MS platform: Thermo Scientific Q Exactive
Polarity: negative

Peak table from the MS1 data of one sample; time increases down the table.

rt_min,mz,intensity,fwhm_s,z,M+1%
12.44,126.905,3.2e5,2,-,-
12.46,140.963,2.0e5,4,-,-
12.50,100.986,2.5e5,74,-,-
12.51,106.041,4.0e5,1,-,-
12.51,112.986,7.2e5,168,-,-
12.51,141.070,2.0e5,5,-,-
12.52,96.970,1.5e6,3,-,-
12.52,134.865,1.3e6,2,-,-
12.52,136.892,9.5e5,2,-,-
12.52,98.967,5.4e5,2,-,-
12.52,136.863,5.4e5,2,-,-
12.52,135.895,3.2e5,2,-,-
12.53,123.857,1.9e5,8,-,-
12.54,126.905,3.2e5,4,-,-
12.54,215.838,3.9e5,31,-,-
12.54,142.996,3.9e5,123,-,-
12.55,147.947,4.7e5,21,-,-
12.57,149.945,2.2e5,20,-,-
12.58,203.869,2.3e5,15,-,-
12.58,205.867,2.0e5,15,-,-
12.58,108.013,1.9e5,23,-,-
12.59,214.833,7.7e5,13,-,-
12.59,212.835,6.8e5,15,-,-
12.59,216.831,2.9e5,14,-,-
12.61,126.905,2.9e5,2,-,-
12.62,221.801,2.9e5,15,-,-
12.64,223.798,4.1e5,14,-,-
12.65,231.024,2.6e5,20,-,-
12.65,133.063,1.9e5,4,-,-
12.65,123.946,1.9e5,4,-,-
12.65,225.796,2.2e5,14,-,-
12.66,179.038,8.8e5,7,-,-
12.66,123.859,2.0e5,10,-,-
12.67,132.966,2.3e5,7,-,-
12.67,145.990,2.2e5,2,-,-
12.67,140.964,2.0e5,10,-,-
12.68,106.041,2.7e5,1,-,-
12.71,133.064,2.8e5,6,-,-
12.71,141.071,2.0e5,9,-,-
12.73,193.065,2.7e5,8,-,-
12.75,306.252,2.0e5,3,-,-
12.76,126.905,3.1e5,5,-,-
12.76,132.030,2.0e5,7,-,-
12.77,175.036,3.9e5,7,-,-
12.78,404.057,4.7e5,9,-,-
12.78,305.905,3.3e5,4,1,11
12.78,250.031,2.3e5,20,-,-
12.78,145.989,5.2e5,4,-,-
12.78,132.965,2.9e5,4,-,-
12.78,808.119,2.5e5,10,1,31
12.79,168.028,1.3e6,13,1,6
12.79,88.040,4.6e5,36,-,-
12.79,126.905,3.2e5,4,-,-
12.79,133.063,3.0e5,3,-,-
12.79,245.971,1.9e5,13,-,-
12.80,228.049,6.8e5,10,-,-
12.80,306.250,3.7e5,9,1,10
12.81,315.081,2.8e5,7,1,14
12.82,164.039,1.7e6,15,-,-
12.82,209.042,2.2e5,11,-,-
12.82,140.964,2.0e5,4,-,-
12.84,132.965,3.4e5,4,-,-
12.84,261.987,2.0e5,11,-,-
12.84,613.161,5.5e5,9,1,28
12.84,272.089,5.0e5,15,-,-
12.84,361.997,3.7e5,16,-,-
12.84,635.143,2.8e5,13,1,28
12.84,475.112,2.4e5,9,1,20
12.84,289.124,2.2e5,9,-,-
12.86,225.004,1.0e6,22,1,10
12.86,133.063,3.6e5,2,-,-
12.86,329.062,2.4e5,18,1,17
12.86,141.070,2.1e5,3,-,-
12.86,119.017,9.4e5,12,-,-
12.86,106.041,3.9e5,2,-,-
12.87,173.057,4.6e5,7,1,7
12.87,145.990,2.9e5,5,-,-
12.89,106.041,4.4e5,1,-,-
12.89,305.909,4.2e5,6,3,30
12.90,191.056,2.5e5,36,-,-
12.91,115.004,1.6e6,35,-,-
12.91,440.133,1.0e6,6,1,20
12.91,74.025,5.4e5,5,-,-
12.91,328.080,2.2e5,6,-,-
12.91,140.964,2.0e5,6,-,-
12.91,304.061,7.3e5,14,1,12
12.91,279.035,2.5e5,17,-,-
12.91,367.057,2.1e5,8,-,-
12.92,406.002,4.2e5,9,-,-
12.92,134.865,7.8e5,1,-,-
12.92,135.895,7.7e5,1,-,-
12.92,98.967,4.9e5,1,-,-
12.92,118.010,3.2e5,4,-,-
12.92,98.025,2.3e5,65,-,-
12.93,370.128,4.5e5,7,1,19
12.93,299.025,3.2e5,6,-,-
12.93,766.109,2.3e5,7,-,-
12.94,382.551,1.5e6,9,2,25
12.94,305.045,7.7e5,13,-,-
12.94,217.072,4.3e5,6,1,10
12.94,294.013,3.3e5,22,-,-
12.94,426.026,2.7e5,8,-,-
12.94,245.067,2.4e5,13,-,-
12.94,235.992,3.7e5,6,-,-
12.94,126.905,3.6e5,7,-,-
12.95,236.988,1.5e6,5,-,-
12.95,132.868,9.0e5,3,-,-
12.95,118.092,3.9e5,21,-,-
12.95,133.064,3.5e5,6,-,-
12.95,136.863,2.7e5,3,-,-
12.95,137.892,2.2e5,20,-,-
12.95,141.071,2.0e5,5,-,-
12.95,203.056,8.0e5,5,1,10
12.95,563.124,5.8e5,7,1,22
12.95,219.051,4.2e5,26,-,-
12.95,163.025,2.9e5,41,-,-
12.96,337.035,3.2e5,5,-,-
12.97,96.929,1.1e6,1,-,-
12.97,74.025,7.6e5,5,-,-
12.97,260.058,7.4e5,4,-,-
12.97,132.965,3.2e5,14,-,-
12.97,126.905,3.9e5,3,-,-
12.97,118.010,3.8e5,14,-,-
12.97,96.923,3.5e5,3,-,-
12.98,119.054,1.2e6,24,-,-
12.98,402.029,9.1e5,7,1,10
12.98,87.009,7.7e5,344,-,-
12.98,356.023,1.9e5,4,-,-
12.99,200.054,7.5e5,24,-,-
12.99,252.915,5.7e5,8,-,-
12.99,628.057,2.4e5,8,1,21
12.99,344.006,2.4e5,7,-,-
12.99,415.067,2.0e5,4,-,-
12.99,302.534,1.4e6,8,2,22
12.99,72.009,3.9e5,36,-,-
12.99,133.064,2.7e5,4,-,-
13.00,88.988,7.6e5,22,-,-
13.00,293.019,6.1e5,6,-,-
13.00,241.994,4.2e5,7,1,15
13.00,238.001,2.8e5,9,-,-
13.00,174.937,1.4e6,6,-,-
13.00,216.910,1.1e6,8,-,-
13.00,97.959,9.7e5,6,-,-
13.00,118.942,8.4e5,9,-,-
13.00,178.963,7.8e5,6,-,-
13.00,196.885,7.7e5,6,-,-
13.00,195.927,3.2e5,3,-,-
13.00,259.840,3.2e5,3,-,-
13.00,233.992,2.2e5,20,-,-
13.00,176.917,2.1e5,3,-,-
13.00,704.043,2.0e5,6,-,-
13.00,288.988,1.9e5,6,-,-
13.01,160.062,1.3e6,10,-,-
13.01,144.078,1.2e6,9,-,-
13.01,79.957,2.1e5,8,-,-
13.03,387.036,2.9e5,5,-,-
13.07,129.019,1.2e6,10,1,6
13.07,85.030,5.4e5,10,-,-
13.07,144.067,3.8e5,28,-,-
13.07,111.009,3.8e5,13,-,-
13.07,535.037,3.5e5,8,1,16
13.07,390.056,2.0e5,10,-,-
13.09,189.041,6.6e5,35,-,-
13.09,353.078,3.7e5,8,-,-
13.09,149.009,3.2e5,14,-,-
13.09,235.992,2.0e5,12,-,-
13.12,613.141,1.5e6,8,1,23
13.12,157.014,4.3e5,8,-,-
13.12,566.124,2.9e5,8,1,21
13.12,299.025,2.8e5,12,-,-
13.12,247.094,2.7e5,10,-,-
13.12,406.002,2.1e5,10,-,-
13.15,127.051,1.4e6,12,1,5
13.15,321.088,1.2e6,13,1,8
13.15,432.559,7.4e5,10,2,31
13.15,227.065,7.3e5,13,-,-
13.15,587.030,5.5e5,10,-,-
13.15,189.052,3.9e5,8,-,-
13.15,167.044,3.5e5,13,-,-
13.15,103.040,3.0e5,272,-,-
13.15,99.926,2.8e5,29,-,-
13.15,146.059,2.6e5,13,-,-
13.15,165.019,2.5e5,55,-,-
13.15,335.065,2.5e5,12,-,-
13.15,571.068,2.1e5,10,-,-
13.18,252.486,1.2e6,8,-,-
13.18,505.979,9.1e5,8,1,12
13.18,115.921,4.2e5,17,-,-
13.18,117.929,3.0e5,44,-,-
13.18,447.091,2.7e5,8,-,-
13.21,354.062,1.4e6,10,1,10
13.21,145.118,3.8e5,12,-,-
13.21,145.008,3.3e5,12,-,-
13.21,156.028,3.0e5,13,-,-
13.21,261.073,2.7e5,8,-,-
13.21,208.058,2.3e5,13,-,-
13.21,195.906,2.2e5,22,-,-
13.21,249.987,2.2e5,13,-,-
13.23,378.098,4.1e5,10,-,-
13.23,343.091,3.0e5,10,-,-
